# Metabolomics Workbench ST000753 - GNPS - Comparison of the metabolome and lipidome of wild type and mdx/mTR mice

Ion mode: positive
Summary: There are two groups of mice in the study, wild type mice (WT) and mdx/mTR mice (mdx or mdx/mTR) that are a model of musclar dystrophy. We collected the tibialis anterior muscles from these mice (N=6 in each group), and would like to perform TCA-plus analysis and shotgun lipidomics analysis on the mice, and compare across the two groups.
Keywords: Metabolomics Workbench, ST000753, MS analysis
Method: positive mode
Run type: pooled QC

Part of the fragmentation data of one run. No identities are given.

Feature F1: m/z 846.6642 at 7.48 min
mz	rel_int
184.073	11
788.616	100
846.656	41

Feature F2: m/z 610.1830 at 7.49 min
mz	rel_int
221.085	9
267.000	9
281.051	10
311.259	5
313.276	3
337.274	2
339.290	6
355.071	50
400.988	5
415.037	4
489.057	2
575.504	17
577.128	3
610.186	100

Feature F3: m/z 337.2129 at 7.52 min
mz	rel_int
59.063	100
254.162	13
279.086	3
337.210	44

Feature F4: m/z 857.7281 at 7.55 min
mz	rel_int
184.073	23
185.075	2
674.513	2
762.496	3
797.122	2
797.624	6
797.662	5
798.515	3
799.652	100

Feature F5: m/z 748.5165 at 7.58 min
mz	rel_int
86.072	11
86.094	1
184.071	23
185.076	3
186.076	2
311.297	1
385.284	1
606.563	2
607.567	3
663.456	3
688.438	2
731.569	3
746.107	1
748.525	100

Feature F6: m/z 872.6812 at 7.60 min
mz	rel_int
184.072	12
814.632	100

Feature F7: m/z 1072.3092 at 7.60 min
mz	rel_int
266.998	2
281.051	6
297.081	2
341.018	6
355.070	23
371.101	24
429.089	16
445.120	17
503.108	9
519.140	4
577.123	3
1021.239	2
1037.273	19
1072.308	100

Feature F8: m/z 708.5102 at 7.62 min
mz	rel_int
495.264	8
551.325	10
607.390	18
663.451	46
708.510	100

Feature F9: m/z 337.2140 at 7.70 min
mz	rel_int
55.058	3
59.062	100
95.086	6
279.089	4
337.211	74

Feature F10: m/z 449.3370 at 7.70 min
mz	rel_int
59.063	51
419.312	11
431.424	4
449.338	100

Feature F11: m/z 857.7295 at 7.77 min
mz	rel_int
184.074	10
799.663	100

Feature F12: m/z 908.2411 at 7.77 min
mz	rel_int
223.062	1
266.997	2
281.052	4
297.081	2
341.017	6
355.069	17
371.101	23
429.086	11
445.118	14
503.100	1
519.141	2
521.126	1
850.654	1
908.240	100

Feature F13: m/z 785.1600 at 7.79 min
mz	rel_int
184.073	100
185.092	3
264.269	17
586.581	17
604.627	10
758.567	8
760.629	8
767.656	31
782.587	3

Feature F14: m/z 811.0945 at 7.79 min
mz	rel_int
146.981	4
184.073	22
264.268	4
587.604	4
626.586	9
626.622	4
627.589	72
630.615	3
750.565	10
751.585	100
752.580	5
792.656	4
792.682	6
811.097	5

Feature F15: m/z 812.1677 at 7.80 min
mz	rel_int
184.072	100
627.585	15
628.584	14
653.603	12
750.579	18
751.581	23
752.591	19
776.598	16
777.605	16
787.668	50
788.673	45
809.652	74
810.658	76
812.167	63

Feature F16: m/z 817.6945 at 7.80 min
mz	rel_int
184.073	11
185.075	4
186.077	4
187.079	1
655.674	1
758.594	1
759.578	14
759.671	1
799.652	1
799.689	1
813.698	1
815.057	1
815.122	1
817.695	100

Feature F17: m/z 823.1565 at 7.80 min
mz	rel_int
184.072	25
626.586	18
652.604	11
653.619	4
750.576	25
751.559	9
751.586	16
763.605	6
776.586	22
777.603	23
809.645	100
810.651	92
810.706	8
823.153	45

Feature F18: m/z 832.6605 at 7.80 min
mz	rel_int
184.073	7
612.619	2
630.604	3
649.501	2
649.524	4
670.626	2
670.655	2
691.595	2
773.491	3
773.529	1
774.637	54
774.691	4
803.117	3
832.658	100

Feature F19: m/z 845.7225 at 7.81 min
mz	rel_int
184.072	15
787.589	3
787.669	100
845.718	25

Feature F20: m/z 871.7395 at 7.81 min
mz	rel_int
184.073	15
813.687	100
871.737	16

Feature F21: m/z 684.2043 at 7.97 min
mz	rel_int
147.064	2
207.031	3
221.083	7
266.998	3
281.050	5
295.103	2
341.018	24
355.070	18
400.982	3
429.089	42
445.120	1
475.004	1
489.058	2
684.201	100

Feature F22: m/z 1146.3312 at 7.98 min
mz	rel_int
221.083	1
266.999	1
281.051	4
297.083	1
341.016	4
355.069	15
371.101	16
429.088	14
445.120	11
503.109	5
519.137	2
577.125	1
1111.291	16
1146.328	100

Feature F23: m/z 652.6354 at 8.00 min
mz	rel_int
59.062	9
353.258	4
355.282	34
379.282	24
407.321	7
435.342	10
519.450	4
547.469	11
575.508	16
617.542	11
617.604	5
634.618	4
635.547	4
652.629	100

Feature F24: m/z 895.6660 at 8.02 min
mz	rel_int
301.140	14
617.510	100
835.664	17
837.637	3
895.667	79

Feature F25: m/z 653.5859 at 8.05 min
mz	rel_int
59.063	16
123.117	3
355.282	3
355.303	3
356.299	3
380.284	9
407.333	1
408.319	3
436.353	3
618.536	7
618.569	3
618.641	1
635.608	3
653.578	100

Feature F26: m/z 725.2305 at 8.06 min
mz	rel_int
59.062	11
59.073	3
413.248	1
553.317	4
608.377	2
609.414	6
643.509	5
643.534	34
665.457	23
666.499	3
725.221	100

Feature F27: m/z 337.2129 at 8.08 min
mz	rel_int
59.062	100
279.096	4
301.289	2
337.213	56

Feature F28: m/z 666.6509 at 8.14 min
mz	rel_int
264.267	12
282.277	14
311.291	31
318.307	10
337.271	10
368.327	15
369.340	22
498.270	22
554.333	15
610.397	16
630.614	18
631.558	81
648.633	100
649.567	18

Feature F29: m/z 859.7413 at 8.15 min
mz	rel_int
184.073	9
800.518	2
801.679	100
823.676	3
859.734	36

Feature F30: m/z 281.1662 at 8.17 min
mz	rel_int
121.026	3
122.029	3
123.035	3
149.022	59
150.026	83
151.028	100
205.080	3
205.095	2
206.090	11
207.093	24
281.164	28
